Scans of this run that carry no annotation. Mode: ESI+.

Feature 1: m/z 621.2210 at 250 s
# | m/z | int
---: | ---: | ---:
1 | 322.0946 | 100
2 | 323.0978 | 22
3 | 477.9861 | 5
4 | 540.0038 | 13
5 | 558.0150 | 4

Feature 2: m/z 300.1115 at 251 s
# | m/z | int
---: | ---: | ---:
1 | 184.0919 | 8
2 | 212.0892 | 15
3 | 268.0831 | 100
4 | 269.0866 | 12
5 | 286.0953 | 6

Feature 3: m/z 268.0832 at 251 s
# | m/z | int
---: | ---: | ---:
1 | 130.9756 | 9
2 | 148.9873 | 9
3 | 156.0566 | 3
4 | 176.9840 | 3
5 | 184.0914 | 76
6 | 185.0945 | 10
7 | 196.0943 | 3
8 | 212.0887 | 60
9 | 213.0925 | 7
10 | 240.0869 | 3
11 | 268.0828 | 100

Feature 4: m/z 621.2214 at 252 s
# | m/z | int
---: | ---: | ---:
1 | 322.0946 | 100
2 | 323.0981 | 22
3 | 393.9637 | 5
4 | 413.9719 | 4
5 | 415.9661 | 3
6 | 455.9829 | 5
7 | 475.9899 | 5
8 | 477.9852 | 10
9 | 540.0040 | 26
10 | 541.0065 | 3
11 | 558.0157 | 8

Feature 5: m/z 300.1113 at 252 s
# | m/z | int
---: | ---: | ---:
1 | 184.0916 | 7
2 | 212.0892 | 13
3 | 268.0832 | 100
4 | 269.0866 | 13
5 | 286.0944 | 6

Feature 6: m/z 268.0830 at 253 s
# | m/z | int
---: | ---: | ---:
1 | 130.9754 | 7
2 | 148.9885 | 5
3 | 176.9871 | 3
4 | 184.0917 | 81
5 | 185.0951 | 9
6 | 196.0930 | 3
7 | 212.0893 | 64
8 | 213.0925 | 7
9 | 240.0850 | 3
10 | 268.0823 | 100

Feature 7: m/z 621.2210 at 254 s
# | m/z | int
---: | ---: | ---:
1 | 289.9316 | 6
2 | 291.9264 | 4
3 | 322.0946 | 95
4 | 323.0984 | 19
5 | 331.9441 | 10
6 | 351.9519 | 9
7 | 353.9483 | 4
8 | 393.9637 | 21
9 | 413.9714 | 14
10 | 415.9675 | 14
11 | 455.9834 | 17
12 | 457.9793 | 6
13 | 475.9900 | 23
14 | 477.9855 | 39
15 | 478.9807 | 4
16 | 540.0040 | 100
17 | 541.0081 | 11
18 | 558.0157 | 28

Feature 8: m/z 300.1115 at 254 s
# | m/z | int
---: | ---: | ---:
1 | 184.0920 | 8
2 | 212.0892 | 14
3 | 268.0829 | 100
4 | 269.0863 | 13
5 | 286.0961 | 5

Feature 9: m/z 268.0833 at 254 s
# | m/z | int
---: | ---: | ---:
1 | 92.0179 | 4
2 | 112.9621 | 9
3 | 130.9743 | 44
4 | 148.9877 | 43
5 | 167.0014 | 17
6 | 176.9871 | 14
7 | 184.0915 | 77
8 | 185.0949 | 12
9 | 212.0898 | 70
10 | 213.0918 | 7
11 | 268.0839 | 100

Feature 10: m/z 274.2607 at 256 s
# | m/z | int
---: | ---: | ---:
1 | 88.0446 | 11
2 | 102.0603 | 6
3 | 105.0413 | 6
4 | 106.0573 | 9
5 | 115.0245 | 5
6 | 117.0410 | 13
7 | 130.9748 | 6
8 | 148.9891 | 6
9 | 155.0617 | 9
10 | 179.0664 | 9
11 | 190.0541 | 4
12 | 191.0669 | 18
13 | 204.0744 | 7
14 | 205.0835 | 7
15 | 218.0911 | 8
16 | 233.1133 | 12
17 | 256.2480 | 20
18 | 274.2616 | 100

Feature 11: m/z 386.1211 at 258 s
# | m/z | int
---: | ---: | ---:
1 | 92.0181 | 4
2 | 106.0350 | 7
3 | 108.0156 | 5
4 | 130.9738 | 14
5 | 148.9889 | 18
6 | 155.9870 | 13
7 | 157.0224 | 6
8 | 166.9994 | 5
9 | 176.9870 | 8
10 | 202.0839 | 4
11 | 215.0764 | 7
12 | 229.0921 | 100
13 | 230.0975 | 54
14 | 231.1076 | 53
15 | 232.1161 | 7
16 | 293.0569 | 7
17 | 320.1388 | 8
18 | 386.1209 | 48

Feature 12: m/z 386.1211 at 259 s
# | m/z | int
---: | ---: | ---:
1 | 106.0389 | 5
2 | 108.0142 | 6
3 | 130.9753 | 20
4 | 148.9881 | 19
5 | 155.9916 | 5
6 | 157.0261 | 16
7 | 167.0007 | 10
8 | 176.9864 | 8
9 | 215.0773 | 14
10 | 229.0923 | 100
11 | 230.0992 | 39
12 | 231.1052 | 34
13 | 232.1088 | 6
14 | 245.0899 | 5
15 | 293.0592 | 7
16 | 294.0593 | 5
17 | 320.0428 | 5
18 | 386.1204 | 53

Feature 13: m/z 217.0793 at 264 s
# | m/z | int
---: | ---: | ---:
1 | 83.9806 | 16
2 | 92.9888 | 59
3 | 98.9897 | 16
4 | 111.9992 | 51
5 | 112.9610 | 17
6 | 121.0046 | 11
7 | 130.9748 | 100
8 | 138.1007 | 12
9 | 148.9870 | 35
10 | 167.0015 | 26
11 | 184.0936 | 19
12 | 187.1021 | 22
13 | 211.1272 | 36
14 | 212.0859 | 15

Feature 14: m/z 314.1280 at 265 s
# | m/z | int
---: | ---: | ---:
1 | 184.0917 | 5
2 | 212.0892 | 10
3 | 268.0833 | 100
4 | 269.0867 | 15
5 | 286.0949 | 5

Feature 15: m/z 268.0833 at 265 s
# | m/z | int
---: | ---: | ---:
1 | 156.0571 | 2
2 | 184.0917 | 64
3 | 185.0950 | 8
4 | 196.0923 | 3
5 | 212.0891 | 52
6 | 213.0922 | 6
7 | 240.0864 | 2
8 | 268.0830 | 100

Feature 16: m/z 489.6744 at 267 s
# | m/z | int
---: | ---: | ---:
1 | 268.0836 | 10
2 | 314.0757 | 11
3 | 319.0867 | 9
4 | 328.0919 | 31
5 | 329.0950 | 3
6 | 333.1028 | 39
7 | 334.1046 | 4
8 | 342.1079 | 100
9 | 343.1105 | 12
10 | 489.6742 | 14

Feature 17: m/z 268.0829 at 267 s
# | m/z | int
---: | ---: | ---:
1 | 156.0581 | 3
2 | 184.0918 | 76
3 | 185.0950 | 10
4 | 196.0926 | 3
5 | 212.0891 | 59
6 | 213.0928 | 6
7 | 268.0831 | 100

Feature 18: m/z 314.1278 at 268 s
# | m/z | int
---: | ---: | ---:
1 | 184.0918 | 5
2 | 212.0892 | 12
3 | 268.0833 | 100
4 | 269.0866 | 15
5 | 286.0949 | 5

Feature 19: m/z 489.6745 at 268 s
# | m/z | int
---: | ---: | ---:
1 | 268.0834 | 9
2 | 314.0753 | 11
3 | 319.0865 | 8
4 | 328.0917 | 30
5 | 329.0941 | 3
6 | 333.1028 | 38
7 | 334.1042 | 4
8 | 342.1078 | 100
9 | 343.1107 | 12
10 | 489.6736 | 15

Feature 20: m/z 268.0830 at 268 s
# | m/z | int
---: | ---: | ---:
1 | 156.0575 | 2
2 | 184.0916 | 70
3 | 185.0952 | 9
4 | 196.0929 | 3
5 | 212.0892 | 55
6 | 213.0922 | 6
7 | 268.0831 | 100

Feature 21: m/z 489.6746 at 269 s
# | m/z | int
---: | ---: | ---:
1 | 268.0834 | 10
2 | 314.0756 | 12
3 | 319.0866 | 9
4 | 328.0921 | 32
5 | 329.0946 | 4
6 | 333.1030 | 37
7 | 334.1049 | 4
8 | 342.1079 | 100
9 | 343.1106 | 11
10 | 489.6742 | 12

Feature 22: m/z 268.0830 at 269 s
# | m/z | int
---: | ---: | ---:
1 | 156.0578 | 2
2 | 184.0917 | 75
3 | 185.0952 | 9
4 | 196.0928 | 2
5 | 212.0892 | 57
6 | 213.0926 | 6
7 | 268.0830 | 100

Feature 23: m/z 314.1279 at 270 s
# | m/z | int
---: | ---: | ---:
1 | 184.0916 | 6
2 | 212.0894 | 12
3 | 268.0830 | 100
4 | 269.0866 | 14
5 | 286.0949 | 6

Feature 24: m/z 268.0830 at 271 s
# | m/z | int
---: | ---: | ---:
1 | 130.9759 | 4
2 | 148.9879 | 3
3 | 184.0918 | 67
4 | 185.0950 | 7
5 | 212.0892 | 54
6 | 213.0919 | 6
7 | 268.0831 | 100

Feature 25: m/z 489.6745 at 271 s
# | m/z | int
---: | ---: | ---:
1 | 268.0832 | 11
2 | 314.0751 | 12
3 | 319.0865 | 5
4 | 328.0927 | 42
5 | 333.1020 | 28
6 | 334.0959 | 4
7 | 342.1081 | 100
8 | 343.1088 | 7
9 | 344.1098 | 4
10 | 398.0849 | 17
11 | 399.0944 | 3
12 | 416.0949 | 29
13 | 417.0956 | 5
14 | 489.6730 | 7

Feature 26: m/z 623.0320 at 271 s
# | m/z | int
---: | ---: | ---:
1 | 289.9308 | 8
2 | 290.9148 | 5
3 | 291.9264 | 5
4 | 331.9443 | 13
5 | 351.9520 | 9
6 | 353.9465 | 5
7 | 393.9640 | 24
8 | 395.9604 | 5
9 | 413.9717 | 16
10 | 415.9670 | 14
11 | 455.9825 | 22
12 | 457.9785 | 6
13 | 475.9908 | 26
14 | 477.9857 | 40
15 | 540.0039 | 100
16 | 541.0066 | 9
17 | 558.0146 | 33
18 | 623.0317 | 99

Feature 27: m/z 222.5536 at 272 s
# | m/z | int
---: | ---: | ---:
1 | 82.9464 | 6
2 | 98.9435 | 8
3 | 102.9768 | 5
4 | 130.9759 | 30
5 | 148.9886 | 24
6 | 150.0001 | 5
7 | 156.0563 | 4
8 | 167.0003 | 5
9 | 182.9298 | 5
10 | 184.0918 | 95
11 | 185.0960 | 9
12 | 196.0925 | 4
13 | 212.0889 | 100
14 | 213.0924 | 11

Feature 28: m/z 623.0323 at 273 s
# | m/z | int
---: | ---: | ---:
1 | 269.9233 | 5
2 | 289.9311 | 7
3 | 290.9147 | 4
4 | 331.9433 | 13
5 | 351.9511 | 9
6 | 353.9464 | 6
7 | 373.9586 | 5
8 | 393.9642 | 25
9 | 413.9710 | 15
10 | 415.9670 | 16
11 | 455.9837 | 20
12 | 457.9770 | 8
13 | 475.9899 | 26
14 | 477.9855 | 40
15 | 540.0045 | 100
16 | 541.0072 | 11
17 | 558.0155 | 33
18 | 623.0319 | 95

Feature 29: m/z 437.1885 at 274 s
# | m/z | int
---: | ---: | ---:
1 | 148.9861 | 2
2 | 152.0381 | 2
3 | 176.9851 | 2
4 | 268.0835 | 15
5 | 287.0952 | 2
6 | 303.1046 | 2
7 | 334.0867 | 3
8 | 416.0959 | 2
9 | 435.2016 | 2
10 | 437.1880 | 100

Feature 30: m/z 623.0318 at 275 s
# | m/z | int
---: | ---: | ---:
1 | 269.9254 | 5
2 | 289.9316 | 8
3 | 290.9158 | 6
4 | 291.9273 | 5
5 | 329.9461 | 4
6 | 331.9451 | 11
7 | 351.9512 | 9
8 | 393.9643 | 25
9 | 413.9695 | 16
10 | 415.9672 | 13
11 | 455.9830 | 20
12 | 457.9789 | 7
13 | 475.9898 | 22
14 | 477.9854 | 39
15 | 540.0043 | 100
16 | 541.0079 | 11
17 | 558.0152 | 34
18 | 623.0314 | 89

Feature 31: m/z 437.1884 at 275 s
# | m/z | int
---: | ---: | ---:
1 | 130.9747 | 8
2 | 148.9880 | 3
3 | 167.0012 | 2
4 | 171.0419 | 3
5 | 209.0178 | 2
6 | 223.0357 | 2
7 | 268.0834 | 12
8 | 417.1099 | 2
9 | 437.1879 | 100

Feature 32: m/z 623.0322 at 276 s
# | m/z | int
---: | ---: | ---:
1 | 287.9346 | 5
2 | 289.9306 | 7
3 | 331.9433 | 14
4 | 351.9521 | 9
5 | 373.9573 | 5
6 | 393.9642 | 24
7 | 395.9610 | 5
8 | 413.9700 | 17
9 | 415.9656 | 14
10 | 455.9820 | 21
11 | 457.9786 | 6
12 | 475.9895 | 23
13 | 477.9852 | 40
14 | 478.9850 | 5
15 | 540.0040 | 100
16 | 541.0062 | 9
17 | 558.0149 | 32
18 | 623.0319 | 90

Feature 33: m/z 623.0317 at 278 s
# | m/z | int
---: | ---: | ---:
1 | 289.9313 | 9
2 | 290.9149 | 5
3 | 291.9262 | 5
4 | 331.9445 | 11
5 | 333.9386 | 5
6 | 351.9522 | 7
7 | 373.9570 | 5
8 | 393.9640 | 25
9 | 413.9707 | 16
10 | 415.9655 | 13
11 | 455.9827 | 21
12 | 457.9774 | 6
13 | 475.9901 | 23
14 | 477.9857 | 39
15 | 540.0038 | 100
16 | 541.0075 | 9
17 | 558.0154 | 34
18 | 623.0315 | 98

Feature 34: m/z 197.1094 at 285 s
# | m/z | int
---: | ---: | ---:
1 | 70.0295 | 70
2 | 72.0462 | 23
3 | 98.0297 | 100
4 | 100.0454 | 9
5 | 111.9972 | 7
6 | 124.0856 | 46
7 | 126.0527 | 7
8 | 136.9942 | 5
9 | 137.0434 | 6
10 | 141.1121 | 13
11 | 153.0435 | 13
12 | 154.0506 | 100
13 | 155.0544 | 13
14 | 169.1117 | 35
15 | 170.1178 | 7
16 | 180.0823 | 9
17 | 195.0947 | 7
18 | 197.1088 | 52

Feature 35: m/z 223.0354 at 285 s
# | m/z | int
---: | ---: | ---:
1 | 98.9447 | 17
2 | 105.0040 | 41
3 | 112.9617 | 15
4 | 130.9754 | 76
5 | 148.9879 | 30
6 | 167.0004 | 33
7 | 186.0119 | 11
8 | 190.9821 | 29
9 | 191.9789 | 12
10 | 207.0142 | 100
11 | 208.0160 | 11
12 | 208.9935 | 63
13 | 210.9882 | 16
14 | 212.0936 | 13

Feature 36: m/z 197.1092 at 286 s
# | m/z | int
---: | ---: | ---:
1 | 70.0289 | 61
2 | 72.0459 | 14
3 | 98.0287 | 52
4 | 100.0445 | 9
5 | 111.9973 | 8
6 | 124.0856 | 60
7 | 130.9757 | 6
8 | 137.0462 | 5
9 | 141.1129 | 15
10 | 149.0862 | 6
11 | 152.0832 | 5
12 | 153.0423 | 12
13 | 154.0508 | 100
14 | 155.0538 | 8
15 | 169.1106 | 32
16 | 180.0835 | 9
17 | 195.0907 | 5
18 | 197.1100 | 40

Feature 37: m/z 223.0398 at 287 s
# | m/z | int
---: | ---: | ---:
1 | 73.0125 | 12
2 | 98.9457 | 14
3 | 112.9628 | 8
4 | 130.9755 | 12
5 | 148.9878 | 36
6 | 184.0914 | 10
7 | 190.9819 | 53
8 | 192.9782 | 9
9 | 207.0148 | 42
10 | 208.9944 | 100
11 | 210.9892 | 10
12 | 212.0862 | 6
13 | 214.9714 | 6
14 | 215.0078 | 6

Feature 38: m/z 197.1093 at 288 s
# | m/z | int
---: | ---: | ---:
1 | 70.0299 | 33
2 | 72.0457 | 13
3 | 83.9832 | 4
4 | 91.0249 | 5
5 | 92.9872 | 4
6 | 98.0296 | 44
7 | 100.0454 | 15
8 | 109.0459 | 4
9 | 124.0846 | 37
10 | 125.0432 | 4
11 | 125.0867 | 9
12 | 130.9756 | 5
13 | 141.1144 | 12
14 | 153.0415 | 15
15 | 154.0494 | 100
16 | 155.0556 | 6
17 | 169.1123 | 27
18 | 197.1090 | 38

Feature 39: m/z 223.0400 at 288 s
# | m/z | int
---: | ---: | ---:
1 | 79.0227 | 12
2 | 98.9448 | 16
3 | 116.9583 | 13
4 | 130.9737 | 22
5 | 148.9885 | 25
6 | 161.1090 | 12
7 | 169.0142 | 16
8 | 184.0921 | 13
9 | 190.9818 | 70
10 | 207.0148 | 94
11 | 208.0146 | 12
12 | 208.9946 | 100
13 | 210.9881 | 14
14 | 212.0900 | 14

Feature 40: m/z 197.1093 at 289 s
# | m/z | int
---: | ---: | ---:
1 | 70.0300 | 39
2 | 72.0462 | 17
3 | 92.9875 | 9
4 | 98.0294 | 55
5 | 100.0456 | 11
6 | 112.0836 | 4
7 | 124.0856 | 51
8 | 126.0513 | 6
9 | 137.0434 | 8
10 | 141.1124 | 12
11 | 142.1166 | 4
12 | 153.0437 | 22
13 | 154.0500 | 100
14 | 155.0582 | 5
15 | 169.1129 | 17
16 | 180.0788 | 6
17 | 197.1100 | 38

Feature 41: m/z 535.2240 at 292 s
# | m/z | int
---: | ---: | ---:
1 | 130.9749 | 6
2 | 148.9891 | 6
3 | 166.9995 | 7
4 | 187.0048 | 4
5 | 369.1296 | 7
6 | 387.1399 | 5
7 | 405.1581 | 17
8 | 423.1687 | 11
9 | 443.1712 | 18
10 | 444.1775 | 6
11 | 461.1833 | 100
12 | 462.1829 | 16
13 | 463.1845 | 12
14 | 479.1920 | 20
15 | 480.1908 | 4

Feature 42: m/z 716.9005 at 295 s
# | m/z | int
---: | ---: | ---:
1 | 86.0637 | 35
2 | 129.0768 | 13
3 | 176.0156 | 40
4 | 194.9829 | 100
5 | 201.1039 | 19
6 | 229.1012 | 12
7 | 231.0663 | 12
8 | 243.1302 | 13
9 | 247.0591 | 68
10 | 258.0967 | 11
11 | 284.1464 | 16
12 | 286.1292 | 14
13 | 302.1080 | 11
14 | 318.1003 | 10
15 | 415.1217 | 13
16 | 417.1390 | 10
17 | 433.1349 | 18
18 | 523.4727 | 23

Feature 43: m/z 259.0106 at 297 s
# | m/z | int
---: | ---: | ---:
1 | 74.8969 | 5
2 | 98.9447 | 11
3 | 112.9617 | 9
4 | 116.9579 | 5
5 | 130.9753 | 100
6 | 136.9870 | 5
7 | 148.9881 | 74
8 | 166.9569 | 7
9 | 167.0007 | 27
10 | 184.9677 | 10
11 | 197.1094 | 5
12 | 223.0278 | 5

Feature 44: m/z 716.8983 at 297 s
# | m/z | int
---: | ---: | ---:
1 | 86.0631 | 24
2 | 129.0724 | 11
3 | 147.0888 | 9
4 | 176.0150 | 17
5 | 187.1252 | 8
6 | 194.9832 | 100
7 | 201.1043 | 19
8 | 219.0613 | 12
9 | 229.1023 | 18
10 | 231.0641 | 15
11 | 232.0666 | 9
12 | 247.0600 | 30
13 | 258.0923 | 9
14 | 302.1074 | 9
15 | 318.1025 | 20
16 | 417.1389 | 8
17 | 523.4746 | 17
18 | 524.4687 | 11

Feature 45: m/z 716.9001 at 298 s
# | m/z | int
---: | ---: | ---:
1 | 86.0640 | 24
2 | 129.0751 | 14
3 | 176.0145 | 17
4 | 194.9836 | 100
5 | 195.9862 | 12
6 | 199.1633 | 10
7 | 201.1069 | 12
8 | 231.0596 | 15
9 | 247.0599 | 30
10 | 284.1442 | 11
11 | 300.1443 | 11
12 | 318.1012 | 15
13 | 417.1357 | 11
14 | 433.1316 | 12
15 | 523.4698 | 17
16 | 545.4513 | 7
17 | 546.4611 | 8
18 | 664.4165 | 8

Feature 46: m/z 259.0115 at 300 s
# | m/z | int
---: | ---: | ---:
1 | 98.9462 | 9
2 | 100.9602 | 7
3 | 112.9608 | 9
4 | 118.9723 | 5
5 | 130.9751 | 100
6 | 148.9884 | 74
7 | 166.9545 | 12
8 | 167.0010 | 25
9 | 184.9672 | 11
10 | 223.0303 | 5

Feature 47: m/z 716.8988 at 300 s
# | m/z | int
---: | ---: | ---:
1 | 86.0633 | 14
2 | 176.0167 | 22
3 | 194.9842 | 100
4 | 199.1636 | 8
5 | 201.1041 | 10
6 | 219.0619 | 11
7 | 231.0643 | 14
8 | 247.0591 | 16
9 | 248.0600 | 7
10 | 258.0971 | 8
11 | 286.1288 | 16
12 | 287.1305 | 8
13 | 417.1324 | 10
14 | 433.1295 | 18
15 | 434.1415 | 7
16 | 523.4670 | 12
17 | 524.4723 | 14
18 | 545.4515 | 12

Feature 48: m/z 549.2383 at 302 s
# | m/z | int
---: | ---: | ---:
1 | 130.9753 | 5
2 | 383.1387 | 7
3 | 401.1639 | 11
4 | 419.1713 | 26
5 | 420.1788 | 5
6 | 437.1808 | 13
7 | 457.1888 | 38
8 | 457.2869 | 6
9 | 458.1920 | 12
10 | 475.1998 | 100
11 | 476.2025 | 20
12 | 477.2013 | 15
13 | 493.2113 | 28
14 | 494.2187 | 7
15 | 547.2108 | 17

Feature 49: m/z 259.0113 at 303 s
# | m/z | int
---: | ---: | ---:
1 | 98.9439 | 10
2 | 112.9616 | 12
3 | 130.9742 | 100
4 | 148.9883 | 83
5 | 166.9553 | 9
6 | 167.0007 | 37
7 | 223.0292 | 5

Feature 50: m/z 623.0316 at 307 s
# | m/z | int
---: | ---: | ---:
1 | 269.9247 | 5
2 | 289.9311 | 8
3 | 290.9164 | 5
4 | 291.9267 | 5
5 | 331.9433 | 14
6 | 351.9529 | 9
7 | 373.9561 | 5
8 | 393.9630 | 24
9 | 413.9716 | 12
10 | 415.9671 | 15
11 | 455.9827 | 20
12 | 457.9795 | 7
13 | 475.9908 | 23
14 | 477.9852 | 35
15 | 540.0040 | 98
16 | 541.0065 | 9
17 | 558.0149 | 34
18 | 623.0316 | 100

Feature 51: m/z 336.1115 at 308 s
# | m/z | int
---: | ---: | ---:
1 | 130.9733 | 6
2 | 135.0902 | 8
3 | 148.9897 | 11
4 | 308.0766 | 10
5 | 336.1098 | 100

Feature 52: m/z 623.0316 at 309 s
# | m/z | int
---: | ---: | ---:
1 | 125.9655 | 4
2 | 269.9241 | 4
3 | 289.9322 | 8
4 | 331.9452 | 11
5 | 351.9509 | 9
6 | 353.9479 | 5
7 | 373.9569 | 4
8 | 393.9641 | 25
9 | 413.9705 | 14
10 | 415.9660 | 14
11 | 455.9835 | 22
12 | 457.9794 | 5
13 | 475.9899 | 22
14 | 477.9854 | 39
15 | 540.0048 | 100
16 | 541.0068 | 11
17 | 558.0152 | 34
18 | 623.0319 | 91

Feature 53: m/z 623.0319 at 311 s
# | m/z | int
---: | ---: | ---:
1 | 269.9235 | 4
2 | 287.9343 | 5
3 | 289.9314 | 7
4 | 331.9442 | 13
5 | 351.9508 | 10
6 | 353.9485 | 5
7 | 373.9556 | 5
8 | 393.9635 | 23
9 | 413.9713 | 15
10 | 415.9662 | 13
11 | 455.9834 | 22
12 | 457.9784 | 6
13 | 475.9889 | 23
14 | 477.9853 | 38
15 | 540.0041 | 100
16 | 541.0078 | 10
17 | 558.0143 | 32
18 | 623.0320 | 95

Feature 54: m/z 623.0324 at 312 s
# | m/z | int
---: | ---: | ---:
1 | 269.9236 | 5
2 | 289.9319 | 7
3 | 290.9158 | 5
4 | 329.9485 | 5
5 | 331.9447 | 13
6 | 351.9511 | 10
7 | 373.9561 | 6
8 | 393.9644 | 26
9 | 413.9702 | 14
10 | 415.9671 | 12
11 | 455.9823 | 20
12 | 457.9796 | 6
13 | 475.9899 | 23
14 | 477.9860 | 38
15 | 540.0038 | 94
16 | 541.0068 | 9
17 | 558.0148 | 32
18 | 623.0309 | 100

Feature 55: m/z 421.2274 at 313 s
# | m/z | int
---: | ---: | ---:
1 | 112.9646 | 12
2 | 130.9752 | 92
3 | 146.9568 | 81
4 | 148.9894 | 39
5 | 166.9991 | 44
6 | 203.0242 | 25
7 | 221.0378 | 45
8 | 223.0391 | 10
9 | 287.9405 | 10
10 | 313.2594 | 10
11 | 321.1319 | 79
12 | 322.1361 | 17
13 | 351.9557 | 11
14 | 393.9701 | 12
15 | 397.9593 | 11
16 | 419.3181 | 12
17 | 421.2256 | 100

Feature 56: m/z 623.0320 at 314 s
# | m/z | int
---: | ---: | ---:
1 | 289.9310 | 7
2 | 291.9266 | 4
3 | 331.9443 | 13
4 | 351.9523 | 9
5 | 353.9458 | 5
6 | 373.9574 | 5
7 | 393.9636 | 26
8 | 395.9602 | 5
9 | 413.9707 | 16
10 | 415.9658 | 13
11 | 455.9824 | 18
12 | 457.9783 | 6
13 | 475.9905 | 22
14 | 477.9855 | 38
15 | 540.0040 | 100
16 | 541.0074 | 9
17 | 558.0149 | 30
18 | 623.0319 | 90

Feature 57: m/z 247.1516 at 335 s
# | m/z | int
---: | ---: | ---:
1 | 70.0291 | 9
2 | 83.0277 | 5
3 | 98.0298 | 10
4 | 103.0240 | 8
5 | 107.0304 | 4
6 | 120.0538 | 28
7 | 124.0603 | 100
8 | 130.9745 | 6
9 | 148.0627 | 18
10 | 154.0507 | 19
11 | 165.0879 | 5
12 | 189.0913 | 5

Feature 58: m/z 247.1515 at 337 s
# | m/z | int
---: | ---: | ---:
1 | 83.0308 | 4
2 | 98.0292 | 6
3 | 107.0311 | 9
4 | 112.0003 | 5
5 | 120.0521 | 18
6 | 124.0605 | 100
7 | 148.0627 | 23
8 | 149.0638 | 6
9 | 154.0497 | 19
10 | 165.0890 | 12

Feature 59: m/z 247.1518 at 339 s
# | m/z | int
---: | ---: | ---:
1 | 70.0298 | 5
2 | 98.0269 | 7
3 | 107.0318 | 13
4 | 120.0534 | 40
5 | 124.0604 | 100
6 | 125.0659 | 6
7 | 148.0636 | 26
8 | 149.0643 | 6
9 | 154.0490 | 28
10 | 155.0490 | 6
11 | 172.0903 | 11

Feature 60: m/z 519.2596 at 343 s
# | m/z | int
---: | ---: | ---:
1 | 109.0717 | 5
2 | 251.0358 | 13
3 | 307.1003 | 13
4 | 308.0996 | 4
5 | 363.1670 | 32
6 | 364.1677 | 9
7 | 419.2312 | 10
8 | 420.2339 | 5
9 | 517.3665 | 4
10 | 519.2597 | 100

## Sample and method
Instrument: impact HD
Study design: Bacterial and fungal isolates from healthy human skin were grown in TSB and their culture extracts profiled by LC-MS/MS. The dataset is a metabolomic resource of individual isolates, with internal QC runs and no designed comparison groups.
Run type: pooled QC
Title: Human Skin Microbiome Isolates
